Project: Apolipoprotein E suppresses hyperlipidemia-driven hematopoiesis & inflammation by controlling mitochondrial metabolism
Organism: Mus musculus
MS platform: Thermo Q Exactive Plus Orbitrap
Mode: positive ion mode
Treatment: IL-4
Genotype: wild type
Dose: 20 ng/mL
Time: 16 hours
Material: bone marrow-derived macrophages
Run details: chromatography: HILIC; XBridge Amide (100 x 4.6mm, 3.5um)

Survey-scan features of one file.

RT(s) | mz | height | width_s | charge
629 | 517.0305 | 4.5e5 | 8 | -
629 | 522.5772 | 3.9e5 | 10 | -
629 | 644.0597 | 3.0e5 | 10 | -
629 | 645.5810 | 2.9e5 | 8 | -
629 | 295.0249 | 2.8e5 | 8 | -
629 | 686.5815 | 2.5e5 | 10 | -
629 | 344.9845 | 2.4e5 | 13 | -
631 | 854.1101 | 9.2e5 | 11 | -
631 | 561.5549 | 9.0e5 | 15 | 2
631 | 725.5600 | 7.4e5 | 11 | 2
631 | 187.0926 | 6.3e5 | 18 | -
631 | 563.5771 | 6.1e5 | 8 | -
631 | 268.9456 | 5.7e5 | 13 | -
631 | 105.0044 | 5.5e5 | 46 | -
631 | 710.0092 | 4.4e5 | 15 | -
631 | 146.0811 | 3.2e5 | 37 | -
631 | 166.0168 | 1.5e5 | 15 | -
633 | 520.5541 | 8.9e5 | 13 | 2
633 | 187.0251 | 6.5e5 | 41 | -
633 | 848.5642 | 5.4e5 | 8 | -
633 | 701.1984 | 5.2e5 | 10 | -
633 | 845.5396 | 4.6e5 | 11 | -
633 | 490.6459 | 3.9e5 | 10 | -
633 | 101.0710 | 2.9e5 | 28 | -
634 | 186.9645 | 6.0e5 | 15 | -
634 | 104.9797 | 5.5e5 | 41 | -
634 | 200.0407 | 5.1e5 | 18 | -
634 | 178.0590 | 2.6e5 | 16 | -
634 | 621.9747 | 1.6e5 | 11 | -
636 | 128.9534 | 1.5e6 | 38 | -
636 | 245.0009 | 1.4e6 | 10 | -
636 | 841.0013 | 9.1e5 | 8 | 1
636 | 637.0025 | 7.9e5 | 8 | -
636 | 105.0385 | 7.8e5 | 23 | -
636 | 719.0048 | 5.8e5 | 8 | 2
636 | 168.0996 | 5.7e5 | 16 | -
636 | 177.0136 | 5.3e5 | 10 | -
636 | 64.0216 | 4.5e5 | 20 | -
636 | 198.9956 | 4.2e5 | 7 | -
636 | 119.0579 | 2.6e5 | 72 | -
638 | 676.9959 | 1.4e6 | 8 | 1
638 | 758.9996 | 1.2e6 | 8 | 1
638 | 232.0166 | 8.2e5 | 15 | -
638 | 64.0137 | 6.2e5 | 10 | -
638 | 204.0243 | 4.9e5 | 8 | -
638 | 801.0086 | 4.8e5 | 7 | -
638 | 156.0768 | 4.7e5 | 8 | -
638 | 104.9992 | 3.7e5 | 44 | -
638 | 250.1031 | 2.2e5 | 13 | -
639 | 314.0198 | 1.3e6 | 13 | -
639 | 396.0227 | 8.8e5 | 16 | -
639 | 478.0260 | 7.4e5 | 13 | -
639 | 560.0279 | 6.5e5 | 15 | -
639 | 721.5180 | 2.6e5 | 47 | -
641 | 105.0458 | 9.0e5 | 46 | -
641 | 642.0310 | 6.1e5 | 13 | -
641 | 851.0038 | 5.0e5 | 21 | -
641 | 724.0325 | 4.2e5 | 13 | -
641 | 806.0365 | 2.2e5 | 8 | -
641 | 74.0964 | 1.9e5 | 15 | -
641 | 106.9716 | 1.7e5 | 18 | -
642 | 104.9518 | 7.2e5 | 49 | -
642 | 769.0013 | 3.6e5 | 13 | -
642 | 773.4955 | 2.6e5 | 15 | -
644 | 64.0182 | 1.2e6 | 10 | -
644 | 105.0389 | 9.0e5 | 78 | -
644 | 67.2485 | 9.0e5 | 57 | -
644 | 160.1332 | 8.9e5 | 13 | -
644 | 146.0128 | 5.7e5 | 47 | -
646 | 749.4894 | 8.4e5 | 49 | -
646 | 803.5198 | 5.1e5 | 15 | -
646 | 187.2627 | 2.4e5 | 11 | -
646 | 86.0963 | 2.2e5 | 10 | -
647 | 885.0215 | 1.1e6 | 20 | -
647 | 871.9928 | 1.1e6 | 33 | -
647 | 186.8980 | 8.0e5 | 24 | -
647 | 790.4905 | 7.9e5 | 31 | -
647 | 269.1629 | 7.8e5 | 23 | -
647 | 268.9487 | 6.3e5 | 51 | -
647 | 268.9662 | 4.1e5 | 42 | -
647 | 66.4450 | 3.4e5 | 96 | -
647 | 351.2441 | 3.4e5 | 13 | -
647 | 84.6670 | 1.7e5 | 39 | -
649 | 506.0361 | 1.5e6 | 13 | -
649 | 721.0183 | 1.1e6 | 20 | -
649 | 670.0419 | 8.3e5 | 15 | -
649 | 515.0391 | 6.6e5 | 41 | -
649 | 679.0712 | 3.7e5 | 34 | -
649 | 756.5280 | 3.3e5 | 11 | -
649 | 715.5291 | 3.2e5 | 13 | -
651 | 216.0630 | 1.3e6 | 11 | -
651 | 64.0139 | 1.3e6 | 8 | -
651 | 588.0386 | 1.2e6 | 13 | -
651 | 64.0350 | 7.0e5 | 13 | -
651 | 752.0431 | 5.6e5 | 13 | -
651 | 834.0454 | 5.6e5 | 13 | -
651 | 667.9879 | 4.5e5 | 55 | -
651 | 762.5188 | 3.9e5 | 15 | -
651 | 105.0054 | 3.2e5 | 20 | -
651 | 271.0650 | 3.1e5 | 20 | -
651 | 664.9970 | 3.0e5 | 21 | -
651 | 63.7785 | 1.8e5 | 21 | -
652 | 115.0865 | 1.7e5 | 11 | -
654 | 596.9599 | 4.2e5 | 15 | -
655 | 538.9691 | 1.3e6 | 54 | -
655 | 354.0087 | 5.2e5 | 31 | -
655 | 474.0062 | 4.5e5 | 11 | -
655 | 831.9926 | 4.1e5 | 51 | -
655 | 582.9949 | 3.8e5 | 23 | -
655 | 75.5564 | 2.5e5 | 73 | -
655 | 202.1805 | 2.3e5 | 29 | -
655 | 773.4964 | 2.3e5 | 11 | -
657 | 702.9732 | 1.1e6 | 52 | -
657 | 784.9761 | 9.0e5 | 44 | -
657 | 105.0330 | 7.6e5 | 31 | -
657 | 456.9654 | 6.9e5 | 46 | -
657 | 854.9969 | 5.5e5 | 39 | -
657 | 866.9776 | 4.9e5 | 28 | -
657 | 764.0229 | 4.8e5 | 8 | -
657 | 639.5150 | 3.4e5 | 23 | -
657 | 224.1856 | 2.9e5 | 24 | -
657 | 633.5237 | 2.2e5 | 11 | -
657 | 433.3475 | 2.1e5 | 8 | -
659 | 269.1677 | 8.2e5 | 20 | -
659 | 64.0353 | 8.0e5 | 28 | -
659 | 228.9834 | 3.7e5 | 91 | -
659 | 123.0028 | 2.7e5 | 77 | -
659 | 381.0122 | 2.3e5 | 26 | -
660 | 187.0934 | 9.2e5 | 20 | -
660 | 78.0314 | 6.7e5 | 77 | -
660 | 351.2521 | 3.8e5 | 16 | -
662 | 105.0460 | 7.9e5 | 31 | -
662 | 803.4931 | 6.4e5 | 11 | -
662 | 186.9654 | 6.1e5 | 18 | -
662 | 598.4887 | 5.8e5 | 7 | -
662 | 652.5198 | 4.5e5 | 13 | -
664 | 274.0271 | 8.3e5 | 11 | -
664 | 897.5244 | 4.4e5 | 15 | -
664 | 639.4895 | 3.8e5 | 8 | -
664 | 704.4978 | 2.6e5 | 10 | -
664 | 266.9733 | 2.6e5 | 18 | -
664 | 745.5017 | 2.2e5 | 8 | -
664 | 146.0855 | 1.8e5 | 24 | -
664 | 74.0964 | 1.5e5 | 10 | -
665 | 816.0233 | 8.1e5 | 16 | -
665 | 255.0332 | 7.9e5 | 11 | -
665 | 233.0511 | 7.6e5 | 15 | -
665 | 405.0233 | 7.2e5 | 8 | -
665 | 487.0260 | 7.2e5 | 8 | -
665 | 569.5141 | 7.1e5 | 11 | -
665 | 130.0499 | 6.6e5 | 11 | -
665 | 762.4924 | 6.2e5 | 10 | -
665 | 815.0370 | 5.3e5 | 8 | -
665 | 266.9543 | 3.1e5 | 33 | -
665 | 188.1920 | 3.1e5 | 28 | -
665 | 786.5002 | 2.6e5 | 10 | -
665 | 104.4964 | 2.2e5 | 20 | -
665 | 62.4864 | 1.8e5 | 10 | -
667 | 747.0250 | 9.4e5 | 8 | -
667 | 734.0199 | 9.3e5 | 15 | 2
667 | 569.0288 | 8.3e5 | 7 | -
667 | 857.0245 | 7.9e5 | 8 | -
667 | 733.0338 | 7.1e5 | 8 | -
667 | 383.0410 | 6.3e5 | 7 | -
667 | 680.4898 | 6.3e5 | 11 | 2
667 | 651.0313 | 5.5e5 | 8 | -
667 | 622.4951 | 5.3e5 | 13 | -
667 | 361.0593 | 4.9e5 | 8 | -
667 | 721.4914 | 4.5e5 | 11 | 2
667 | 663.4971 | 3.8e5 | 10 | -
667 | 350.7552 | 3.3e5 | 20 | -
667 | 64.0205 | 3.3e5 | 23 | -
667 | 598.9908 | 3.2e5 | 23 | -
668 | 610.5148 | 1.3e6 | 15 | -
668 | 64.0137 | 1.1e6 | 15 | -
668 | 268.8316 | 7.9e5 | 51 | -
668 | 269.0221 | 7.4e5 | 38 | -
668 | 187.0093 | 6.8e5 | 59 | -
668 | 64.0193 | 5.8e5 | 7 | -
668 | 432.9646 | 4.6e5 | 16 | -
668 | 803.9970 | 3.4e5 | 11 | -
668 | 844.4929 | 3.2e5 | 10 | -
668 | 185.8100 | 2.7e5 | 44 | -
668 | 432.6652 | 2.5e5 | 44 | -
668 | 145.9524 | 1.9e5 | 60 | -
670 | 690.9927 | 9.0e5 | 16 | 2
670 | 269.0263 | 3.7e5 | 16 | -
670 | 810.0033 | 3.5e5 | 11 | -
670 | 846.0243 | 3.0e5 | 36 | -
670 | 271.0454 | 2.4e5 | 20 | -
670 | 551.3317 | 1.9e5 | 20 | -
672 | 105.0386 | 9.4e5 | 18 | -
672 | 105.0011 | 4.0e5 | 18 | -
672 | 350.7512 | 3.7e5 | 13 | -
672 | 680.5164 | 2.4e5 | 11 | -
672 | 514.5656 | 1.8e5 | 11 | -
673 | 803.0198 | 1.4e6 | 15 | -
673 | 830.9912 | 1.3e6 | 15 | 2
673 | 608.9906 | 1.2e6 | 16 | -
673 | 106.0393 | 1.0e6 | 59 | -
673 | 649.9914 | 9.2e5 | 16 | 2
673 | 186.8989 | 8.8e5 | 34 | -
673 | 63.9967 | 7.7e5 | 33 | -
673 | 104.9518 | 7.2e5 | 36 | -
673 | 813.9961 | 5.1e5 | 13 | -
673 | 595.9720 | 4.8e5 | 11 | -
673 | 105.0041 | 4.6e5 | 33 | -
673 | 64.0220 | 4.3e5 | 11 | -
673 | 686.9973 | 2.9e5 | 18 | -
673 | 64.0695 | 2.8e5 | 15 | -
673 | 409.9630 | 2.5e5 | 21 | -
673 | 185.8205 | 2.2e5 | 21 | -
673 | 84.6679 | 1.7e5 | 13 | -
673 | 80.0007 | 1.6e5 | 11 | -
675 | 597.5117 | 1.4e6 | 46 | -
675 | 84.5565 | 1.2e6 | 55 | -
675 | 620.9709 | 1.2e6 | 44 | -
675 | 731.9951 | 8.5e5 | 10 | -
675 | 667.4867 | 8.3e5 | 15 | -
675 | 93.6681 | 7.4e5 | 47 | -
675 | 269.1626 | 6.9e5 | 18 | -
675 | 544.4831 | 6.8e5 | 11 | -
675 | 187.0905 | 6.7e5 | 21 | -
675 | 772.9948 | 6.2e5 | 34 | -
675 | 872.4915 | 6.1e5 | 7 | -
675 | 351.0301 | 5.7e5 | 42 | -
675 | 568.4907 | 5.2e5 | 34 | -
675 | 527.4901 | 4.8e5 | 15 | -
675 | 749.9894 | 4.5e5 | 16 | -
675 | 708.9885 | 4.2e5 | 15 | -
675 | 556.9948 | 4.1e5 | 60 | -
675 | 105.0470 | 3.5e5 | 23 | -
675 | 762.5184 | 3.5e5 | 10 | -
675 | 515.0590 | 3.5e5 | 8 | -
675 | 803.5200 | 3.1e5 | 10 | -
675 | 351.2464 | 2.4e5 | 15 | -
675 | 190.0025 | 1.9e5 | 16 | -
677 | 434.9847 | 3.6e5 | 64 | -
677 | 449.9821 | 3.4e5 | 11 | -
677 | 872.9944 | 3.1e5 | 13 | -
677 | 703.9760 | 2.0e5 | 10 | -
678 | 516.9871 | 8.3e5 | 46 | -
678 | 269.0487 | 4.1e5 | 13 | -
678 | 268.9454 | 4.0e5 | 11 | -
678 | 64.0215 | 4.0e5 | 20 | -
678 | 573.9917 | 3.0e5 | 13 | 2
680 | 685.5092 | 1.5e6 | 7 | -
680 | 767.5109 | 1.2e6 | 8 | -
680 | 808.5134 | 9.1e5 | 8 | 2
680 | 849.5142 | 7.6e5 | 7 | 2
680 | 446.9840 | 7.3e5 | 8 | -
680 | 528.9866 | 5.8e5 | 8 | -
680 | 544.9844 | 3.6e5 | 38 | -
682 | 364.9805 | 1.1e6 | 10 | -
682 | 726.5115 | 7.9e5 | 10 | 2
682 | 603.5082 | 6.9e5 | 10 | 2
682 | 270.9777 | 5.7e5 | 72 | -
682 | 645.0093 | 5.6e5 | 7 | -
682 | 768.0105 | 5.2e5 | 8 | -
682 | 686.0089 | 4.9e5 | 7 | -
682 | 367.9783 | 3.9e5 | 10 | -
682 | 610.9877 | 3.5e5 | 10 | -
682 | 253.0250 | 3.1e5 | 8 | -
682 | 638.9964 | 2.7e5 | 10 | -
683 | 241.0174 | 8.2e5 | 8 | -
683 | 787.0045 | 5.4e5 | 7 | -
683 | 869.0073 | 4.6e5 | 7 | -
683 | 260.9962 | 3.3e5 | 7 | -
683 | 105.0060 | 2.2e5 | 5 | -
683 | 266.9589 | 1.8e5 | 13 | -
683 | 411.0099 | 1.4e5 | 7 | -
685 | 104.9970 | 9.0e5 | 26 | -
685 | 623.0000 | 8.9e5 | 7 | -
685 | 705.0027 | 7.5e5 | 7 | -
685 | 257.9491 | 5.9e5 | 10 | -
685 | 553.9929 | 5.9e5 | 7 | -
685 | 297.9677 | 5.8e5 | 7 | -
685 | 532.0114 | 4.8e5 | 7 | -
685 | 334.0120 | 4.1e5 | 8 | -
685 | 355.9937 | 4.1e5 | 7 | -
685 | 339.9521 | 3.7e5 | 10 | -
685 | 251.0324 | 3.6e5 | 48 | -
685 | 285.0559 | 3.3e5 | 8 | -
685 | 377.9759 | 3.2e5 | 8 | -
685 | 421.9554 | 3.1e5 | 8 | -
685 | 447.9791 | 2.5e5 | 13 | -
685 | 188.1906 | 2.4e5 | 10 | -
685 | 369.0250 | 2.3e5 | 7 | -
685 | 104.4934 | 2.1e5 | 15 | -
685 | 503.9581 | 2.0e5 | 8 | -
685 | 105.4942 | 2.0e5 | 13 | -
685 | 551.9643 | 1.9e5 | 7 | -
685 | 330.0730 | 1.9e5 | 32 | -
685 | 160.9821 | 1.6e5 | 8 | -
685 | 585.9610 | 1.5e5 | 10 | -
685 | 391.0072 | 1.4e5 | 7 | -
685 | 245.9576 | 1.3e5 | 18 | -
685 | 121.9697 | 1.1e5 | 52 | -
686 | 193.9826 | 1.3e6 | 10 | -
686 | 215.9646 | 6.1e5 | 10 | -
686 | 235.9672 | 5.8e5 | 10 | -
686 | 239.9830 | 5.4e5 | 10 | -
686 | 88.0393 | 4.0e5 | 8 | -
686 | 510.0295 | 4.0e5 | 7 | -
686 | 62.9819 | 3.2e5 | 8 | -
686 | 275.9857 | 3.0e5 | 7 | -
686 | 146.0250 | 2.9e5 | 20 | -
686 | 379.9705 | 2.7e5 | 10 | -
686 | 417.1171 | 2.2e5 | 10 | -
686 | 261.9911 | 2.1e5 | 7 | -
686 | 439.0988 | 1.9e5 | 7 | -
686 | 237.9641 | 1.7e5 | 12 | -
686 | 259.9466 | 1.7e5 | 12 | -
686 | 331.0609 | 1.6e5 | 17 | -
686 | 352.0547 | 1.5e5 | 16 | -
686 | 67.0418 | 1.5e5 | 165 | -
686 | 123.9715 | 1.4e5 | 32 | -
686 | 271.9674 | 1.2e5 | 10 | -
688 | 250.0476 | 2.9e5 | 18 | -
688 | 200.0408 | 2.3e5 | 21 | -
688 | 422.0795 | 1.9e5 | 10 | -
688 | 274.0689 | 1.8e5 | 10 | -
688 | 76.0393 | 1.5e5 | 234 | -
688 | 84.0444 | 1.2e5 | 91 | -
688 | 288.1049 | 1.0e5 | 12 | -
690 | 206.0399 | 4.2e5 | 30 | -
690 | 310.0250 | 1.2e5 | 7 | -
691 | 332.0950 | 1.2e6 | 12 | 1
691 | 252.1078 | 9.6e5 | 13 | -
691 | 162.0760 | 9.3e5 | 10 | -
691 | 354.0769 | 9.0e5 | 12 | -
691 | 62.9820 | 5.2e5 | 38 | -
691 | 378.1157 | 4.5e5 | 12 | -
691 | 274.0898 | 3.4e5 | 12 | -
691 | 400.0975 | 3.4e5 | 12 | -
691 | 376.0589 | 2.8e5 | 12 | -
691 | 296.0721 | 2.4e5 | 12 | -
691 | 161.9928 | 2.2e5 | 28 | -
691 | 178.0589 | 2.0e5 | 35 | -
691 | 458.0617 | 1.9e5 | 12 | -
691 | 292.1022 | 1.6e5 | 8 | -
691 | 144.0656 | 9.5e4 | 8 | -
691 | 84.0572 | 7.6e4 | 12 | -
691 | 365.1426 | 6.2e4 | 10 | -
693 | 122.9644 | 3.5e5 | 52 | -
693 | 276.1191 | 3.2e5 | 10 | -
693 | 402.0976 | 2.6e5 | 15 | -
693 | 375.0979 | 2.6e5 | 15 | -
693 | 457.1611 | 1.9e5 | 15 | -
693 | 293.9628 | 1.6e5 | 8 | -
693 | 266.1239 | 1.6e5 | 13 | -
693 | 508.9906 | 1.4e5 | 35 | -
693 | 209.0032 | 1.2e5 | 10 | -
693 | 310.0875 | 1.1e5 | 10 | -
693 | 151.0844 | 1.0e5 | 18 | -
693 | 104.0084 | 8.0e4 | 28 | -
693 | 424.9337 | 7.9e4 | 13 | -
693 | 375.9656 | 7.7e4 | 12 | -
693 | 346.0717 | 7.2e4 | 10 | -
693 | 140.0682 | 6.8e4 | 22 | -
695 | 359.1242 | 7.9e5 | 20 | -
695 | 280.0920 | 7.1e5 | 20 | -
695 | 386.1238 | 5.4e5 | 17 | 1
695 | 288.0873 | 4.8e5 | 22 | -
695 | 315.0870 | 2.8e5 | 17 | -
695 | 362.0950 | 2.7e5 | 15 | -
695 | 191.0400 | 2.2e5 | 28 | -
695 | 298.1011 | 2.2e5 | 12 | -
695 | 296.0648 | 1.8e5 | 13 | -
695 | 330.0976 | 1.6e5 | 17 | -
695 | 154.0586 | 1.4e5 | 35 | -
695 | 320.0826 | 1.3e5 | 8 | -
695 | 342.0645 | 1.3e5 | 8 | -
695 | 350.9179 | 1.0e5 | 23 | -
695 | 493.0129 | 9.9e4 | 18 | -
695 | 287.0086 | 9.7e4 | 27 | -
695 | 382.9490 | 9.2e4 | 32 | -
695 | 582.2726 | 7.9e4 | 17 | -
695 | 343.1612 | 7.6e4 | 12 | -
695 | 352.1267 | 7.2e4 | 18 | -
696 | 265.1161 | 1.0e6 | 44 | -
696 | 430.1614 | 2.7e5 | 18 | -
696 | 104.1071 | 2.5e5 | 25 | -
696 | 304.0612 | 1.6e5 | 15 | -
696 | 334.1373 | 1.5e5 | 15 | -
696 | 278.0996 | 1.5e5 | 13 | -
696 | 300.9692 | 1.4e5 | 8 | -
696 | 344.1131 | 1.2e5 | 15 | -
696 | 322.9508 | 1.1e5 | 7 | -
696 | 390.9366 | 1.0e5 | 20 | -
696 | 262.9253 | 9.3e4 | 25 | -
696 | 152.0221 | 7.6e4 | 30 | -
696 | 450.9764 | 6.2e4 | 12 | -
698 | 281.0896 | 5.6e5 | 33 | -
698 | 260.9281 | 2.4e5 | 43 | -
698 | 300.9462 | 2.3e5 | 42 | -
698 | 349.0740 | 2.3e5 | 18 | -
698 | 336.1529 | 1.8e5 | 18 | -
698 | 222.0736 | 1.3e5 | 18 | -
698 | 316.0823 | 1.1e5 | 25 | -
